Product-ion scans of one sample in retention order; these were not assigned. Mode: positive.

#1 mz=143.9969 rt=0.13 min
faint, below 15%: 97.0076 120.9808 121.9662
moderate, 15-50%: 102.9703 120.0236
intense, above 50% of base peak: 84.9598 122.0192

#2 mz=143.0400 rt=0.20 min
faint, below 15%: 72.9374 88.0232 102.0130 120.9807
moderate, 15-50%: 79.0181 97.0077 102.9703
intense, above 50% of base peak: 84.9598 120.0236

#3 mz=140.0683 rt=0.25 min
faint, below 15%: 57.9353 80.9452 82.0139 117.9700
moderate, 15-50%: 116.9658 118.0349
intense, above 50% of base peak: 74.0967 100.0244 116.9720 140.0682

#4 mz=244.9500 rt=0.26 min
moderate, 15-50%: 120.0116 121.0147 124.0228 154.9820 177.0245
intense, above 50% of base peak: 74.0239 122.0072 153.9793 155.9744 221.9309

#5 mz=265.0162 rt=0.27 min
faint, below 15%: 95.0102 219.9861 221.9661
moderate, 15-50%: 142.9973 144.0079 146.0043 177.9762
intense, above 50% of base peak: 141.9935 143.9891

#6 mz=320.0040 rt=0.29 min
moderate, 15-50%: 128.9857 146.9964 161.0008 183.9917 202.0024 204.9906 227.9678 278.9778
intense, above 50% of base peak: 209.9567 296.9885

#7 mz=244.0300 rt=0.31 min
faint, below 15%: 154.9828 155.9945 179.9944 197.0207
moderate, 15-50%: 74.0239 120.0114 122.0073 122.0269 124.0230
intense, above 50% of base peak: 153.9791

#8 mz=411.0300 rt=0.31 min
faint, below 15%: 207.0287 292.0272 323.9998 411.0317
moderate, 15-50%: 183.9917 189.0181 202.0024 209.9568 278.9778
intense, above 50% of base peak: 296.9883

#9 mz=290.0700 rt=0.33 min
faint, below 15%: 143.0128 175.0295
moderate, 15-50%: 145.0288 190.0023 208.0131 247.0238 265.0343
intense, above 50% of base peak: 189.0182 207.0286 246.0402

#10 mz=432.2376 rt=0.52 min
faint, below 15%: 170.9251 195.2123 224.0800 226.8042 337.1662
moderate, 15-50%: 206.0706 301.1419
intense, above 50% of base peak: 319.1540

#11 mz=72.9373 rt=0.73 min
faint, below 15%: 55.9348 56.0580
moderate, 15-50%: 57.0578
intense, above 50% of base peak: 55.0547 72.9374

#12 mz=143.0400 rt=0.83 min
faint, below 15%: 70.0129 72.9373 102.0130 120.9807
moderate, 15-50%: 79.0180 88.0232 97.0076 102.9702
intense, above 50% of base peak: 84.9598 120.0236

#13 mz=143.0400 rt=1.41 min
faint, below 15%: 72.9374 88.0233 102.0131 120.9809
moderate, 15-50%: 79.0181 97.0077 102.9703
intense, above 50% of base peak: 84.9598 120.0236

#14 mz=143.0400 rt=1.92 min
faint, below 15%: 70.0129 72.9375 102.0131 120.9809
moderate, 15-50%: 79.0181 88.0232 97.0077 102.9703
intense, above 50% of base peak: 84.9598 120.0236

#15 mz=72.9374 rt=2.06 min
faint, below 15%: 56.0581
moderate, 15-50%: 55.9349 57.0578
intense, above 50% of base peak: 55.0548 72.9374

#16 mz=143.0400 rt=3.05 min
faint, below 15%: 56.9653 70.0128 102.0130 120.9806
moderate, 15-50%: 88.0232 97.0076 102.9702
intense, above 50% of base peak: 79.0180 84.9598 120.0235

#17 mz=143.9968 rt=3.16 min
faint, below 15%: 79.0180 88.0231 97.0076 120.9806 121.9661
moderate, 15-50%: 102.9702 120.0235
intense, above 50% of base peak: 84.9598 122.0192

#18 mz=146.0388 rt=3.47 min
faint, below 15%: 64.9276 123.0228 130.0079
moderate, 15-50%: 88.9527 97.0077 120.0235 122.0192 128.9507
intense, above 50% of base peak: 123.9644 124.0150

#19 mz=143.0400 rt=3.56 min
faint, below 15%: 56.9653 70.0129 78.9972 102.0130 102.9702
moderate, 15-50%: 88.0232 97.0076
intense, above 50% of base peak: 79.0181 84.9598 120.0236

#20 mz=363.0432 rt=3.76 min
faint, below 15%: 84.9599 180.0444 226.0497 232.9284 354.0605
moderate, 15-50%: 208.0395 323.0548 335.0473
intense, above 50% of base peak: 353.0593 363.0433

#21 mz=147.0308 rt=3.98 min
faint, below 15%: 88.9528 105.9541 120.0236 130.0083 142.0257
moderate, 15-50%: 97.0076 122.0193 128.9509
intense, above 50% of base peak: 123.9645 124.0149

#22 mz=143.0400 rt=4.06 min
faint, below 15%: 56.9653 60.9581 102.0130 102.9702
moderate, 15-50%: 70.0128 88.0232 97.0076
intense, above 50% of base peak: 79.0181 84.9598 120.0236

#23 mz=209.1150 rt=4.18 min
faint, below 15%: 85.9633 120.9808 125.9863 145.0003
moderate, 15-50%: 102.9703 143.9968 209.1149
intense, above 50% of base peak: 84.9598

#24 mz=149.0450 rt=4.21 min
faint, below 15%: 91.0574
moderate, 15-50%: 89.9401 97.0075 99.0033 107.9504 132.0038 149.0439
intense, above 50% of base peak: 122.0192 125.9610 130.9664

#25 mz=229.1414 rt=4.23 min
faint, below 15%: 76.6492 79.2395 80.1581 80.2091 98.2269
intense, above 50% of base peak: 229.1410

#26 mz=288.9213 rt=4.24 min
faint, below 15%: 84.9595 224.8966 288.9252
moderate, 15-50%: 220.9353 242.9075
intense, above 50% of base peak: 90.9767

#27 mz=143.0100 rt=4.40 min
faint, below 15%: 56.9653 97.0077 102.0130 102.9702
moderate, 15-50%: 70.0129 84.9598
intense, above 50% of base peak: 79.0181 88.0232 120.0236

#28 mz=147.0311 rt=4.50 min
faint, below 15%: 64.9277 64.9551 88.9526 120.0235 128.9508 142.0255
moderate, 15-50%: 97.0075 122.0193
intense, above 50% of base peak: 123.9644 124.0150

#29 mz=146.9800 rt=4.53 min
faint, below 15%: 64.9277 105.9539 128.9509 142.0253 146.9805
moderate, 15-50%: 97.0077 122.0191 123.0229
intense, above 50% of base peak: 123.9644 124.0149

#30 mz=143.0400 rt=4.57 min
faint, below 15%: 56.9653 97.0076 102.9702
moderate, 15-50%: 70.0128 84.9598 88.0232 120.0236
intense, above 50% of base peak: 79.0180

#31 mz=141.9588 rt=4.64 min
faint, below 15%: 56.9653 60.9581 97.0076 100.0242 102.0130 118.9679
moderate, 15-50%: 70.0129
intense, above 50% of base peak: 79.0181 88.0232 120.0236

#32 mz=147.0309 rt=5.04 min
faint, below 15%: 64.9277 64.9552 88.9527 97.0075 123.0230 142.0255 147.0308
moderate, 15-50%: 122.0190
intense, above 50% of base peak: 123.9644 124.0149

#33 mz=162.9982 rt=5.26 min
faint, below 15%: 80.9453 84.9597 116.9659 123.0405 141.0506
moderate, 15-50%: 82.0139 118.0348 139.9822 140.0297
intense, above 50% of base peak: 100.0243

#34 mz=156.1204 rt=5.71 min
faint, below 15%: 56.9652 72.9374 74.9378 77.0419 93.0367 113.9636 133.9746
moderate, 15-50%: 115.9640 133.1042
intense, above 50% of base peak: 105.0730

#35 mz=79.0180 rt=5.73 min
faint, below 15%: 56.9653 62.0189
moderate, 15-50%: 61.0111
intense, above 50% of base peak: 63.9981 79.0214

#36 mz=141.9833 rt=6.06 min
faint, below 15%: 56.9653 118.9674 120.0236
moderate, 15-50%: 70.0128
intense, above 50% of base peak: 79.0180 88.0232

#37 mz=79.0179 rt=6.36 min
faint, below 15%: 56.9652 62.0189
moderate, 15-50%: 61.0111
intense, above 50% of base peak: 63.9981 79.0214

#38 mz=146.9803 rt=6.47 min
faint, below 15%: 105.9536 122.0190 146.9803
moderate, 15-50%: 64.9276 124.0148
intense, above 50% of base peak: 123.9643

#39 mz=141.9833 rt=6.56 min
faint, below 15%: 56.9652 118.9673
moderate, 15-50%: 70.0128 88.0232
intense, above 50% of base peak: 79.0180

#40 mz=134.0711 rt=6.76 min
faint, below 15%: 80.0343 89.0018 115.9641
moderate, 15-50%: 71.0294 91.0007 99.0060 100.0060 119.9573
intense, above 50% of base peak: 90.0007 134.0711

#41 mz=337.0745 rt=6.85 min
faint, below 15%: 57.9132 58.0771 80.9480 84.9596 98.0896 127.1177 250.9385 299.0615
moderate, 15-50%: 232.9272
intense, above 50% of base peak: 337.0729

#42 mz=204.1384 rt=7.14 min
faint, below 15%: 72.9372 121.9568 154.9900 163.0978 189.1154
moderate, 15-50%: 113.9637 131.9743
intense, above 50% of base peak: 204.1384

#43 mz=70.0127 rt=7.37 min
intense, above 50% of base peak: 58.9098

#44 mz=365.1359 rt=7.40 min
faint, below 15%: 55.9517 84.9599 155.0361 162.9423 188.9188 224.9399 300.9156 318.9259
moderate, 15-50%: 206.9286
intense, above 50% of base peak: 365.1360

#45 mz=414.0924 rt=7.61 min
faint, below 15%: 51.0325 59.0792 66.0589 119.9448 208.8860
moderate, 15-50%: 80.9480
intense, above 50% of base peak: 414.0922

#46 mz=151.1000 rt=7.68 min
faint, below 15%: 78.9989 87.0041 110.0713 133.9746 138.9800 151.0980
moderate, 15-50%: 97.0095 111.0202 115.9640
intense, above 50% of base peak: 88.0042

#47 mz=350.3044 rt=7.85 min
faint, below 15%: 57.0703 64.9834 90.9766 297.7878
intense, above 50% of base peak: 350.3033

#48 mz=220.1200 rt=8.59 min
faint, below 15%: 131.9742 155.9745 178.9494 179.9849
moderate, 15-50%: 113.9636 137.9225 138.9586 220.1190
intense, above 50% of base peak: 155.9333 156.9693

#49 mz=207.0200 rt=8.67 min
faint, below 15%: 84.9597 156.9906 165.9909 184.0014
moderate, 15-50%: 133.9745
intense, above 50% of base peak: 115.9640

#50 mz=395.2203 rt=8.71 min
moderate, 15-50%: 116.9720 158.9949 173.0108 177.0048 203.0211 313.1676
intense, above 50% of base peak: 174.9899 189.0052 331.1773 349.1883

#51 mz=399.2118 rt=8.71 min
faint, below 15%: 178.9832 199.0742 334.8253
moderate, 15-50%: 57.0703 133.9743 135.9703 335.8188
intense, above 50% of base peak: 115.9639 117.9593 399.2111

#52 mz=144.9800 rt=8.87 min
faint, below 15%: 103.9556 144.9822
moderate, 15-50%: 62.9295
intense, above 50% of base peak: 121.9662

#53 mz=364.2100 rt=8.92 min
faint, below 15%: 251.0812 252.0890 253.0969 266.1006
moderate, 15-50%: 364.2147
intense, above 50% of base peak: 265.0971

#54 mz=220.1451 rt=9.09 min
faint, below 15%: 72.9376 173.9441 178.9495 220.1436
moderate, 15-50%: 113.9636 137.9229 138.9589 179.9857
intense, above 50% of base peak: 155.9335 156.9696

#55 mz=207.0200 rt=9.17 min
faint, below 15%: 156.9908 165.9910 184.0016
moderate, 15-50%: 133.9746
intense, above 50% of base peak: 115.9641

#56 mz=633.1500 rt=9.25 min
faint, below 15%: 93.0543 227.0406 301.0610
moderate, 15-50%: 73.0471 91.0572 287.0074 357.0685 358.0688 359.0665
intense, above 50% of base peak: 633.1500

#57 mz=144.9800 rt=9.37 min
faint, below 15%: 103.9556 144.9822
moderate, 15-50%: 62.9295
intense, above 50% of base peak: 121.9662

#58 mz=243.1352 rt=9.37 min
faint, below 15%: 107.9664 116.9729 128.9599 196.9702 233.9005
moderate, 15-50%: 132.9668 201.9757 243.1370
intense, above 50% of base peak: 114.9563 178.9598

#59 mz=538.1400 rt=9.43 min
faint, below 15%: 91.0575 167.0553 224.0636 281.0521 281.2949 300.0620
moderate, 15-50%: 282.2785
intense, above 50% of base peak: 223.0638 225.0431 299.0610

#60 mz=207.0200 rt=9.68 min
faint, below 15%: 116.9728 156.9908 165.9911 184.0016
moderate, 15-50%: 133.9747
intense, above 50% of base peak: 115.9641

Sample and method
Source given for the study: food fermentation metagenome
Mass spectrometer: Q Exactive
Preparation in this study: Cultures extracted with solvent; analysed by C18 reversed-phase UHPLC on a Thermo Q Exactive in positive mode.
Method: C18 RP-UHPLC positive, Q Exactive
Data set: cheese cultures - Jan 2018
Accession: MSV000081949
